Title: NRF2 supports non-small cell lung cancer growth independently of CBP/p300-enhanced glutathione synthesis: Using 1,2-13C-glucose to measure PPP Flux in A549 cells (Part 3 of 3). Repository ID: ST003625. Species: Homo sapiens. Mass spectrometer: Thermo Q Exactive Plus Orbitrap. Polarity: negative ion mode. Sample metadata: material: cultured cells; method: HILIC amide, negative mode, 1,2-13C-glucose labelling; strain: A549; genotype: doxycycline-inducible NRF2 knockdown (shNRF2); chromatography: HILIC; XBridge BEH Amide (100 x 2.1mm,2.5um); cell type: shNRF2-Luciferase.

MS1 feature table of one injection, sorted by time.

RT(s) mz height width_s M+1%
104 202.108 4.1e5 18 -
104 146.907 6.0e5 24 -
105 171.065 3.7e5 11 -
105 249.100 3.4e5 6 -
105 554.347 3.0e5 11 30
105 125.899 3.8e5 4 -
105 272.883 3.0e5 14 -
106 127.000 4.8e5 19 -
106 134.894 1.7e6 4 -
106 148.906 3.0e5 3 -
106 179.958 6.1e5 7 -
106 90.021 4.7e5 1 -
107 168.066 6.9e5 11 -
107 65.013 2.2e6 2 -
107 135.970 9.1e5 14 -
107 125.899 3.5e5 3 -
108 248.847 3.5e5 10 -
108 219.000 3.1e5 13 -
108 117.928 2.1e6 8 7
108 114.933 9.7e5 10 -
108 136.891 7.5e5 3 -
108 135.894 3.2e5 4 -
108 134.894 2.4e6 4 -
108 192.066 1.6e6 18 -
108 118.926 4.5e5 10 -
108 189.943 4.0e5 10 -
108 115.039 3.5e5 22 -
109 158.938 1.0e6 21 -
109 203.026 2.4e6 21 -
109 236.953 1.0e6 5 -
109 92.022 5.5e5 22 -
109 207.988 4.2e5 10 -
109 84.950 3.7e5 21 -
110 82.953 1.0e6 22 -
110 402.081 4.9e5 8 -
110 98.024 1.2e6 4 -
111 200.016 7.3e5 19 -
111 172.021 7.3e5 25 -
111 202.023 5.6e5 20 -
111 122.975 1.9e6 30 -
